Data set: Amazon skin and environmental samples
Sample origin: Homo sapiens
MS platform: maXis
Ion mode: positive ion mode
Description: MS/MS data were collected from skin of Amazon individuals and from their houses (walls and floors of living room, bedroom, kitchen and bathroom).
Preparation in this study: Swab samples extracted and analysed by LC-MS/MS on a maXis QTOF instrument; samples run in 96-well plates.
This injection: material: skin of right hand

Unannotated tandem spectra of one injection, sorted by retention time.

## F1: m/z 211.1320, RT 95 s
89.065=93.4 | 91.059=100.0 |
95.083=52.7 | 98.062=68.1 |
99.045=45.0 | 107.089=74.7 |
109.066=75.8 | 109.102=61.5 |
125.061=67.0 | 127.052=46.1 |
128.085=56.0 | 130.081=57.1 |
133.099=63.7 | 135.080=60.4 |
135.118=68.1 | 137.096=52.7 |
149.062=62.6 | 151.040=58.2 |
151.103=70.3 | 152.964=68.1 |
153.053=48.4 | 153.129=63.7 |
166.094=50.5 | 169.128=75.8 |
170.060=57.1 | 170.084=51.6 |
177.085=48.4 | 181.081=48.4 |
188.991=45.0 | 191.082=58.2 |
193.084=57.1 | 193.126=63.7 |
194.167=53.8 | 195.024=65.9 |
195.071=43.9 | 195.125=96.7

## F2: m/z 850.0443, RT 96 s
203.059=6.9 | 209.075=7.8 |
223.092=8.5 | 225.071=7.2 |
225.934=8.8 | 227.919=6.1 |
235.988=9.5 | 277.921=9.7 |
326.959=6.2 | 342.041=9.1 |
348.977=7.3 | 355.949=5.9 |
393.042=7.6 | 476.877=8.4 |
484.987=6.1 | 502.841=6.5 |
515.126=7.8 | 523.948=8.2 |
526.044=6.1 | 544.956=9.2 |
545.959=7.8 | 578.315=6.2 |
584.965=9.5 | 602.965=12.0 |
614.635=6.2 | 635.961=6.3 |
646.099=7.2 | 647.105=7.3 |
675.980=12.1 | 689.329=6.8 |
692.108=9.7 | 713.979=7.3 |
789.991=6.1 | 807.999=100.0 |
808.998=12.5 | 850.042=48.6

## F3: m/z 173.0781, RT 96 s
84.963=21.8 | 95.048=9.3 |
95.087=14.7 | 97.067=22.1 |
99.047=25.0 | 107.084=18.9 |
109.066=18.9 | 109.100=12.2 |
113.062=17.6 | 114.097=29.2 |
115.094=13.1 | 122.090=11.9 |
124.082=15.4 | 124.118=14.4 |
126.991=17.6 | 127.072=12.8 |
130.127=23.4 | 139.033=29.2 |
150.013=11.2 | 150.069=24.4 |
150.839=6.7 | 155.073=29.2 |
155.106=100.0 | 156.100=17.3 |
157.085=15.4 | 167.071=13.8 |
173.080=91.4

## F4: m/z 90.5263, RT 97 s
79.018=49.2 | 88.022=100.0 |
88.111=34.1

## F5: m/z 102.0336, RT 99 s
79.018=36.5 | 80.021=27.6 |
82.024=43.8 | 88.024=100.0 |
91.027=25.1

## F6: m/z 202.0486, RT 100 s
79.057=11.8 | 95.089=13.9 |
96.062=12.0 | 97.968=7.3 |
107.082=9.9 | 109.062=10.3 |
111.075=7.9 | 113.094=9.9 |
114.960=11.8 | 123.081=10.1 |
127.117=14.6 | 128.116=17.8 |
135.095=12.0 | 140.080=17.6 |
141.054=9.9 | 142.992=6.9 |
149.101=11.1 | 151.057=11.6 |
151.115=9.2 | 154.062=12.6 |
156.137=6.4 | 158.083=12.0 |
162.998=14.1 | 165.088=9.6 |
167.067=12.9 | 169.004=14.8 |
180.066=15.2 | 183.103=8.1 |
184.100=18.0 | 184.149=3.4 |
185.076=10.1 | 202.048=100.0

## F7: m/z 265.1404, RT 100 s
85.064=21.3 | 91.033=40.3 |
99.079=28.4 | 105.025=32.7 |
119.904=22.3 | 123.081=25.1 |
127.052=28.9 | 131.086=37.9 |
132.105=56.4 | 133.103=26.1 |
136.071=21.3 | 141.072=22.8 |
150.037=27.0 | 156.093=26.1 |
161.019=29.9 | 167.074=22.8 |
170.066=28.0 | 171.122=21.8 |
179.178=27.5 | 180.092=24.2 |
181.084=27.0 | 183.098=28.9 |
187.145=20.8 | 199.064=22.8 |
205.123=24.6 | 207.069=29.9 |
210.988=27.5 | 219.048=23.2 |
224.106=26.5 | 229.034=22.3 |
231.145=26.5 | 243.034=28.4 |
247.164=27.5 | 257.111=25.1 |
263.239=29.9 | 265.140=100.0

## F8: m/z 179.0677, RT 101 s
98.015=84.8 | 100.035=91.1 |
107.047=81.0 | 107.084=94.9 |
116.002=60.8 | 120.091=88.6 |
123.044=58.2 | 132.055=19.0 |
137.064=82.3 | 137.998=58.2 |
142.094=63.3 | 143.102=24.0 |
145.022=73.4 | 146.041=100.0 |
147.047=43.0 | 149.055=63.3 |
150.062=64.6 | 155.106=72.2 |
168.042=48.1

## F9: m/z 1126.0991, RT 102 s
146.058=13.1 | 188.068=16.4 |
189.079=16.8 | 203.056=17.8 |
204.069=15.1 | 205.098=100.0 |
206.105=19.8 | 207.065=15.4 |
207.099=21.5 | 232.984=17.4 |
257.137=19.5 | 277.110=14.4 |
281.126=12.8 | 299.118=19.1 |
310.142=15.4 | 330.207=16.8 |
443.921=13.4 | 505.055=12.8 |
554.779=16.4 | 584.004=14.8 |
704.940=28.5 | 720.966=18.8 |
758.549=15.8 | 768.162=26.2 |
778.156=13.1 | 793.023=13.1 |
817.609=15.1 | 824.177=14.4 |
917.425=13.1 | 922.022=49.7 |
923.650=17.8 | 924.762=14.8 |
953.095=13.4 | 975.219=15.4 |
994.122=14.1 | 1107.725=14.8

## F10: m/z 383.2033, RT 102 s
94.996=31.7 | 105.068=26.7 |
119.084=24.4 | 157.093=26.7 |
168.114=28.3 | 181.084=34.4 |
183.098=87.8 | 213.218=30.0 |
221.074=40.0 | 222.107=33.3 |
223.092=100.0 | 224.098=22.2 |
225.047=39.5 | 225.074=50.0 |
225.108=50.0 | 226.115=26.1 |
230.110=24.4 | 231.170=25.0 |
243.074=25.0 | 250.001=30.6 |
251.131=23.3 | 252.074=38.3 |
254.095=28.9 | 259.066=25.0 |
267.147=26.1 | 268.155=30.6 |
270.102=22.8 | 271.110=33.3 |
275.115=28.3 | 283.099=33.3 |
283.129=22.2 | 295.123=34.4 |
313.211=33.3 | 327.352=27.2 |
337.092=27.8 | 369.263=43.3

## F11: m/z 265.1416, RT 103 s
85.102=21.4 | 88.038=20.8 |
95.084=19.2 | 109.104=25.5 |
113.134=15.4 | 121.065=15.1 |
122.069=13.8 | 133.057=25.1 |
135.081=19.5 | 141.167=13.8 |
151.008=19.5 | 154.087=16.4 |
157.103=17.9 | 159.118=15.1 |
180.012=14.5 | 183.106=32.4 |
185.116=17.3 | 189.089=23.3 |
204.131=18.6 | 205.095=32.1 |
205.965=16.4 | 207.050=14.8 |
207.099=16.4 | 209.124=15.7 |
210.157=17.3 | 212.101=13.8 |
222.152=18.6 | 222.991=15.4 |
225.041=15.4 | 225.113=27.1 |
237.031=14.5 | 241.055=18.6 |
242.053=15.4 | 247.167=14.5 |
249.150=15.4 | 265.141=100.0

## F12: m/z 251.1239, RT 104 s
85.099=10.3 | 103.056=9.1 |
110.072=10.5 | 116.071=10.7 |
123.083=10.5 | 143.103=15.5 |
155.110=18.3 | 157.093=11.6 |
160.052=11.0 | 161.130=14.6 |
162.998=16.4 | 171.091=10.0 |
173.060=15.1 | 173.101=13.0 |
175.083=14.6 | 177.003=12.8 |
183.085=13.5 | 187.080=15.8 |
191.065=11.4 | 193.085=11.2 |
198.927=9.1 | 206.087=11.9 |
207.099=12.8 | 209.970=10.0 |
211.008=11.9 | 211.053=13.7 |
217.159=12.6 | 218.945=9.6 |
220.070=11.2 | 222.101=11.2 |
228.935=12.6 | 233.011=10.3 |
235.112=10.3 | 241.005=10.0 |
241.036=14.4 | 251.125=100.0

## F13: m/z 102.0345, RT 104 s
79.019=70.5 | 83.003=28.6 |
84.961=23.6 | 88.026=100.0 |
90.022=25.5

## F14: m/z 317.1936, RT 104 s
98.988=17.2 | 105.035=17.7 |
141.959=15.4 | 142.863=18.3 |
149.099=16.6 | 157.084=100.0 |
158.086=20.1 | 170.073=15.1 |
179.035=12.5 | 181.049=9.9 |
183.097=29.9 | 184.101=15.4 |
185.065=19.5 | 188.073=16.0 |
190.922=9.9 | 191.098=14.5 |
196.069=13.1 | 197.078=9.3 |
200.095=14.5 | 202.991=12.2 |
203.121=11.0 | 209.078=13.1 |
212.046=14.0 | 221.045=9.6 |
226.038=13.4 | 229.119=14.0 |
242.037=9.9 | 245.078=11.9 |
253.066=10.8 | 257.216=10.5 |
265.010=17.7 | 272.096=14.2 |
272.119=11.0 | 275.016=9.3 |
280.196=10.5 | 286.138=17.7

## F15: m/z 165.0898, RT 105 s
95.046=55.4 | 97.989=28.6 |
109.044=62.5 | 119.086=34.8 |
120.079=44.7 | 120.975=95.6 |
123.026=53.6 | 123.078=66.9 |
123.965=46.4 | 124.084=43.8 |
125.087=47.3 | 125.991=67.9 |
130.965=57.1 | 131.042=41.1 |
131.074=48.2 | 132.043=63.4 |
134.954=35.7 | 137.989=46.4 |
140.038=43.8 | 141.974=41.1 |
146.936=17.0 | 147.098=53.6 |
147.970=30.3 | 149.094=37.5 |
152.031=54.4 | 162.045=56.2 |
165.090=100.0

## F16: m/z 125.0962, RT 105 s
83.021=31.1 | 84.962=75.5 |
97.029=55.7 | 97.064=27.4 |
101.025=37.7 | 106.996=71.7 |
107.086=59.4 | 125.094=100.0

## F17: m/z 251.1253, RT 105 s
98.068=18.1 | 111.046=20.1 |
117.095=23.3 | 125.094=18.1 |
136.076=26.9 | 139.079=23.0 |
140.080=17.2 | 147.076=18.4 |
149.079=12.0 | 151.118=23.3 |
153.094=18.8 | 159.052=12.6 |
159.115=12.3 | 175.109=15.5 |
179.104=12.3 | 180.092=28.1 |
181.083=21.7 | 183.098=20.1 |
190.146=20.4 | 191.068=16.5 |
197.079=17.8 | 198.129=8.4 |
199.053=20.1 | 201.038=10.0 |
203.056=11.0 | 211.031=20.1 |
211.100=15.5 | 211.167=7.1 |
215.143=22.0 | 219.028=7.4 |
228.983=13.9 | 233.008=21.7 |
233.059=17.5 | 233.150=13.3 |
249.150=16.5 | 251.123=100.0

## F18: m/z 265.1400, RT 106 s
81.081=22.6 | 83.088=14.3 |
97.102=18.6 | 105.072=16.4 |
107.084=10.8 | 109.029=18.1 |
113.135=21.3 | 119.086=17.8 |
130.122=16.2 | 132.977=13.7 |
155.103=15.9 | 162.078=17.8 |
166.086=11.1 | 167.105=11.6 |
174.990=13.2 | 175.030=17.8 |
176.139=15.1 | 185.081=20.8 |
190.074=15.9 | 191.104=13.5 |
197.927=14.6 | 199.078=15.4 |
200.962=11.1 | 205.078=15.1 |
207.064=15.1 | 207.139=15.4 |
209.083=14.0 | 209.112=11.6 |
219.929=12.7 | 223.098=12.7 |
237.077=15.6 | 247.052=16.2 |
247.130=11.6 | 249.065=14.0 |
249.150=15.6 | 265.142=100.0

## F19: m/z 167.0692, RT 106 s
84.960=81.5 | 85.029=60.8 |
103.044=86.6 | 107.049=61.9 |
109.029=85.6 | 113.962=49.5 |
116.970=52.6 | 125.985=63.9 |
126.946=59.8 | 141.054=50.5 |
144.011=55.7 | 144.964=100.0 |
145.034=65.0 | 147.110=49.5 |
149.014=54.6 | 149.094=59.8 |
149.947=36.1 | 149.969=55.7 |
150.966=70.1 | 151.098=55.7 |
156.110=43.3 | 158.108=48.5 |
167.072=55.7

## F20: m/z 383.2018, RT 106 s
104.106=25.0 | 131.088=26.5 |
157.084=32.3 | 181.081=28.4 |
183.100=100.0 | 184.103=80.9 |
194.117=24.5 | 199.093=26.0 |
209.987=26.5 | 217.034=37.3 |
219.051=26.0 | 220.088=22.5 |
223.044=21.6 | 223.095=66.2 |
224.096=21.6 | 225.109=85.3 |
225.178=45.6 | 243.053=47.1 |
247.070=23.0 | 249.021=28.9 |
251.127=22.1 | 252.077=22.5 |
252.140=25.5 | 255.164=31.4 |
261.021=37.3 | 268.839=23.0 |
285.220=31.4 | 295.198=27.0 |
308.078=25.0 | 313.207=24.5 |
326.011=25.5 | 331.204=25.0 |
332.211=27.9 | 347.252=23.5 |
355.203=21.6 | 364.150=32.8

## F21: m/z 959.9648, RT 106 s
167.941=33.6 | 251.124=40.8 |
258.957=24.8 | 267.156=38.4 |
270.066=24.8 | 317.042=28.0 |
341.938=28.8 | 344.169=49.6 |
406.965=36.0 | 474.072=33.6 |
490.462=52.8 | 500.943=32.8 |
523.279=59.2 | 539.484=50.4 |
552.865=35.2 | 579.090=43.2 |
582.487=55.2 | 619.098=32.8 |
629.819=29.6 | 645.275=30.4 |
692.458=25.6 | 708.554=36.8 |
758.045=32.0 | 768.960=36.0 |
769.037=37.6 | 787.818=36.8 |
839.071=47.2 | 851.829=36.8 |
865.239=49.6 | 887.100=28.0 |
899.161=25.6 | 922.012=40.8 |
956.878=27.2 | 957.995=100.0 |
959.955=29.6 | 959.968=51.2

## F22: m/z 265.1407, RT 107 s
81.069=37.2 | 85.104=51.3 |
92.056=30.8 | 99.118=39.1 |
115.075=27.6 | 127.148=28.2 |
132.977=29.5 | 157.122=41.0 |
159.107=37.2 | 166.999=30.1 |
168.994=31.4 | 174.008=32.7 |
179.013=35.3 | 180.094=51.9 |
183.101=46.1 | 187.074=27.6 |
188.068=31.4 | 189.089=31.4 |
191.071=41.0 | 191.106=30.8 |
199.050=39.7 | 203.983=36.5 |
206.047=30.8 | 206.087=32.7 |
207.061=34.0 | 207.133=47.4 |
209.023=35.3 | 211.109=37.8 |
219.072=42.3 | 219.133=27.6 |
223.041=37.8 | 223.139=34.0 |
229.221=33.3 | 246.071=28.9 |
257.025=28.9 | 265.143=100.0

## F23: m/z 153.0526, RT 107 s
85.034=53.2 | 85.064=56.8 |
90.064=52.2 | 93.035=67.6 |
95.046=8.1 | 109.046=74.8 |
114.045=62.2 | 116.066=42.4 |
117.092=48.6 | 125.096=34.2 |
131.975=55.0 | 134.063=100.0 |
134.986=29.7 | 135.044=31.5 |
135.101=57.6 | 136.104=52.2 |
141.094=70.3 | 153.051=47.8

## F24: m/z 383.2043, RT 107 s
108.913=30.5 | 158.083=25.3 |
166.999=27.2 | 181.086=29.6 |
183.034=27.2 | 183.099=72.3 |
217.005=31.9 | 220.120=30.1 |
221.068=25.3 | 221.074=22.5 |
223.094=100.0 | 224.089=25.8 |
225.110=21.6 | 225.149=24.9 |
227.056=38.5 | 227.089=21.1 |
232.053=21.6 | 239.141=25.3 |
250.145=23.5 | 252.089=23.9 |
279.125=22.1 | 280.133=24.9 |
295.185=22.1 | 297.027=20.7 |
306.017=24.9 | 313.195=21.1 |
321.265=29.1 | 331.210=23.0 |
359.186=31.4 | 363.248=34.7 |
364.154=20.7 | 364.207=25.8 |
367.146=26.8 | 381.121=32.4 |
381.189=25.8 | 383.200=40.4

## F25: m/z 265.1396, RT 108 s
83.084=22.6 | 95.083=35.1 |
109.100=18.8 | 111.971=17.4 |
119.084=15.3 | 121.038=13.5 |
128.984=17.4 | 130.022=15.6 |
133.059=15.3 | 133.103=13.2 |
143.106=16.7 | 144.991=36.8 |
148.110=23.3 | 155.036=16.3 |
158.976=22.6 | 161.100=12.5 |
164.096=19.4 | 176.091=15.6 |
177.005=16.0 | 186.086=20.8 |
194.075=17.7 | 201.137=21.9 |
205.084=24.3 | 207.099=15.6 |
211.057=15.6 | 213.130=12.5 |
220.079=27.4 | 223.042=31.9 |
225.014=14.2 | 231.148=22.6 |
231.178=22.2 | 247.075=19.1 |
249.071=11.8 | 249.169=19.8 |
253.028=23.6 | 265.138=100.0

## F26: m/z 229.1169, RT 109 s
95.052=53.3 | 96.969=29.5 |
105.931=36.1 | 109.066=46.7 |
113.030=38.5 | 118.086=46.7 |
127.076=45.1 | 128.961=47.5 |
129.065=44.3 | 133.089=41.8 |
145.933=64.7 | 147.078=41.0 |
151.113=31.2 | 164.147=37.7 |
169.020=42.6 | 169.056=44.3 |
169.085=45.9 | 169.115=45.9 |
170.091=48.4 | 171.050=32.0 |
181.094=38.5 | 182.999=36.1 |
183.108=100.0 | 187.128=52.4 |
188.128=50.0 | 194.119=31.2 |
207.136=51.7 | 209.129=51.7 |
210.117=55.8 | 211.115=48.4 |
211.141=36.9 | 211.173=35.3 |
213.005=43.4 | 215.132=59.0 |
219.075=53.3 | 229.116=95.1

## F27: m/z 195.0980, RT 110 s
89.061=38.4 | 99.041=28.8 |
111.048=44.5 | 118.069=34.3 |
119.086=17.1 | 125.043=40.4 |
125.956=52.1 | 126.955=52.1 |
127.034=34.3 | 135.078=34.9 |
135.102=41.1 | 136.076=26.0 |
136.109=42.5 | 137.096=24.0 |
139.075=31.5 | 149.974=43.1 |
150.091=45.9 | 151.076=31.5 |
151.955=20.5 | 152.819=19.9 |
152.959=41.8 | 154.065=32.9 |
159.107=43.8 | 164.061=24.0 |
168.029=44.5 | 172.971=24.7 |
174.069=41.1 | 176.976=34.9 |
177.091=47.9 | 177.124=25.3 |
183.063=41.1 | 195.095=100.0

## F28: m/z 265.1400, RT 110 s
95.086=41.7 | 109.102=57.5 |
111.081=45.8 | 123.114=49.2 |
136.081=55.8 | 147.047=49.2 |
153.077=42.5 | 161.014=40.0 |
162.075=51.7 | 165.047=53.3 |
177.080=38.3 | 180.007=42.5 |
181.006=44.2 | 181.033=44.2 |
183.104=44.2 | 189.127=40.0 |
190.116=43.3 | 201.140=44.2 |
203.056=60.8 | 205.138=50.0 |
206.087=42.5 | 206.230=50.8 |
207.099=50.8 | 207.139=42.5 |
213.976=41.7 | 223.050=40.0 |
224.022=40.0 | 233.144=64.2 |
242.065=60.0 | 245.081=56.7 |
246.078=46.7 | 247.053=38.3 |
249.112=47.5 | 249.143=40.0 |
263.242=45.0 | 265.141=100.0

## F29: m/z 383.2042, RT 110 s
126.061=41.1 | 141.044=42.3 |
141.101=37.4 | 147.117=39.9 |
157.080=41.1 | 165.099=31.3 |
176.992=36.2 | 181.057=30.1 |
181.077=42.3 | 183.100=84.7 |
195.012=31.3 | 198.854=36.8 |
215.050=46.0 | 216.066=42.9 |
221.077=33.7 | 223.094=100.0 |
225.086=44.2 | 225.111=89.0 |
226.116=33.1 | 247.170=50.9 |
266.108=30.1 | 267.166=29.4 |
268.165=46.0 | 295.189=35.0 |
314.220=35.0 | 321.122=30.7 |
323.199=30.1 | 331.215=33.7 |
333.175=31.3 | 343.193=49.7 |
346.238=34.4 | 364.145=51.5 |
365.122=31.9 | 368.099=31.9 |
381.092=30.1 | 381.228=32.5

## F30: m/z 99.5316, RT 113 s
88.025=100.0 | 97.027=47.7

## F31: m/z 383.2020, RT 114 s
127.110=42.4 | 157.075=21.4 |
171.086=43.4 | 181.081=31.6 |
183.099=66.3 | 184.098=28.6 |
185.100=25.5 | 188.076=38.8 |
193.082=26.5 | 205.081=25.5 |
210.047=20.9 | 211.097=23.0 |
221.077=28.6 | 222.119=29.6 |
223.095=100.0 | 225.023=38.3 |
225.107=69.9 | 240.083=28.6 |
249.147=23.0 | 251.008=32.6 |
253.076=38.8 | 253.113=22.4 |
254.062=25.5 | 262.066=29.6 |
295.186=32.6 | 302.964=25.0 |
313.213=23.0 | 319.112=25.0 |
321.094=32.6 | 325.053=26.5 |
331.208=25.5 | 348.142=23.0 |
349.125=25.0 | 363.134=24.0 |
367.127=25.0 | 367.252=30.1

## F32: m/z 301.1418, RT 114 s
86.060=40.4 | 90.066=100.0 |
116.071=43.3 | 123.116=51.9 |
139.115=46.2 | 150.059=51.0 |
150.100=46.2 | 160.084=61.5 |
161.102=62.5 | 163.148=65.4 |
165.091=82.7 | 173.086=60.6 |
186.930=52.9 | 187.111=50.0 |
189.086=42.3 | 192.012=42.3 |
201.992=48.1 | 203.002=38.5 |
207.139=68.3 | 215.015=47.1 |
239.240=37.5 | 241.249=41.3 |
247.039=46.2 | 249.103=50.0 |
258.142=65.4 | 258.254=66.3 |
259.252=41.3 | 261.037=35.6 |
265.145=49.0 | 267.127=55.8 |
267.153=49.0 | 285.076=46.2 |
285.177=41.3 | 285.281=38.5 |
293.083=56.7 | 299.170=40.4

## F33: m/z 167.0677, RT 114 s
84.957=45.9 | 97.016=69.4 |
107.051=76.5 | 107.084=54.1 |
108.082=57.6 | 109.071=69.4 |
109.102=41.2 | 110.067=54.1 |
111.041=40.0 | 114.887=50.6 |
121.086=55.3 | 124.082=29.4 |
125.061=55.3 | 125.992=54.1 |
126.952=84.7 | 126.991=52.9 |
130.061=63.5 | 131.072=44.7 |
132.073=49.4 | 133.983=71.8 |
136.942=70.6 | 137.949=100.0 |
143.999=65.9 | 144.056=61.2 |
144.962=57.6 | 148.969=50.6 |
149.020=34.1 | 149.133=56.5 |
149.969=70.6 | 151.093=55.3 |
155.044=81.2 | 157.053=60.0 |
164.991=73.0 | 167.070=78.8

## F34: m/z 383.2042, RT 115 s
127.083=19.0 | 153.092=21.8 |
161.127=19.0 | 172.094=16.0 |
181.070=14.3 | 181.089=16.0 |
183.102=43.2 | 199.064=16.3 |
203.053=17.0 | 205.078=16.7 |
207.113=27.5 | 221.124=24.5 |
222.086=20.4 | 223.091=100.0 |
224.101=17.3 | 225.020=16.3 |
225.108=92.2 | 226.110=20.4 |
226.750=17.7 | 227.113=16.0 |
232.986=17.0 | 243.090=21.4 |
253.037=22.1 | 265.149=15.6 |
267.169=15.0 | 271.067=20.4 |
277.030=15.0 | 291.184=13.9 |
295.197=14.6 | 325.100=13.6 |
325.207=25.2 | 325.268=20.1 |
351.253=17.7 | 355.214=24.5 |
368.091=17.7 | 383.210=14.6

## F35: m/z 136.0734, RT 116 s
89.059=78.1 | 106.953=47.9 |
116.970=57.5 | 117.937=89.0 |
122.071=100.0

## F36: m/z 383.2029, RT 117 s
143.101=20.5 | 150.974=25.9 |
159.095=25.1 | 172.995=19.0 |
181.081=28.5 | 181.118=14.8 |
182.083=16.7 | 183.100=95.1 |
184.099=23.6 | 196.033=17.1 |
223.093=100.0 | 223.157=16.7 |
224.095=28.9 | 224.129=20.9 |
225.002=15.2 | 225.110=81.7 |
227.050=15.2 | 227.089=21.3 |
233.075=17.1 | 253.037=19.8 |
267.153=14.8 | 273.130=24.7 |
281.312=17.1 | 292.077=24.3 |
312.000=20.9 | 313.199=18.6 |
321.204=16.3 | 322.160=24.3 |
325.218=27.8 | 331.200=20.5 |
343.071=19.4 | 363.068=19.8 |
365.114=16.0 | 367.093=17.1 |
367.146=14.1 | 381.228=20.9

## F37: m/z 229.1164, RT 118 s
81.033=26.4 | 97.100=21.8 |
105.074=29.4 | 116.075=34.5 |
118.091=100.0 | 128.080=15.7 |
129.119=19.3 | 133.030=30.5 |
140.106=22.3 | 141.089=18.3 |
141.105=19.3 | 142.090=21.3 |
144.075=23.9 | 146.106=18.8 |
154.048=25.9 | 155.073=32.5 |
155.115=28.4 | 158.126=26.9 |
165.091=20.3 | 167.066=22.3 |
169.082=49.8 | 172.104=11.7 |
183.113=57.9 | 184.168=27.9 |
187.118=25.4 | 188.982=24.9 |
192.144=27.4 | 193.127=21.3 |
200.030=24.4 | 204.967=24.4 |
213.058=25.4 | 213.923=25.9 |
229.115=43.7

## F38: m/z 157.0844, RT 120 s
94.075=16.6 | 95.973=19.4 |
97.067=18.2 | 98.066=12.5 |
102.089=19.4 | 110.072=11.9 |
111.117=18.2 | 113.032=14.1 |
113.047=12.9 | 116.976=18.8 |
125.005=18.8 | 139.078=19.8 |
139.087=24.8 | 139.962=27.9 |
140.978=21.3 | 141.096=20.1 |
149.031=16.6 | 157.084=100.0

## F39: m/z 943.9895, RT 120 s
172.091=17.0 | 203.969=14.8 |
279.129=14.8 | 301.167=12.9 |
341.151=17.7 | 369.110=11.7 |
418.143=10.1 | 437.223=16.7 |
461.162=19.9 | 470.413=12.3 |
482.053=19.6 | 547.051=12.3 |
553.085=14.5 | 553.178=16.7 |
556.958=13.6 | 572.834=10.7 |
616.899=20.5 | 644.922=18.3 |
706.640=26.2 | 717.952=12.0 |
723.482=14.8 | 725.135=11.0 |
732.897=16.4 | 742.953=11.4 |
745.078=16.4 | 756.994=14.2 |
758.948=17.3 | 767.946=14.5 |
788.142=12.0 | 788.583=16.4 |
790.114=11.0 | 792.854=13.9 |
813.186=16.7 | 820.026=12.3 |
825.015=9.8 | 943.996=100.0

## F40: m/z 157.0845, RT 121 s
82.076=13.1 | 84.056=18.4 |
93.072=19.8 | 97.064=17.0 |
105.043=14.8 | 106.996=23.0 |
110.107=20.5 | 111.079=17.3 |
112.039=12.0 | 112.083=23.7 |
115.038=21.9 | 116.972=14.1 |
128.141=17.0 | 134.027=26.1 |
139.079=21.9 | 139.117=24.4 |
141.091=19.8 | 157.085=100.0
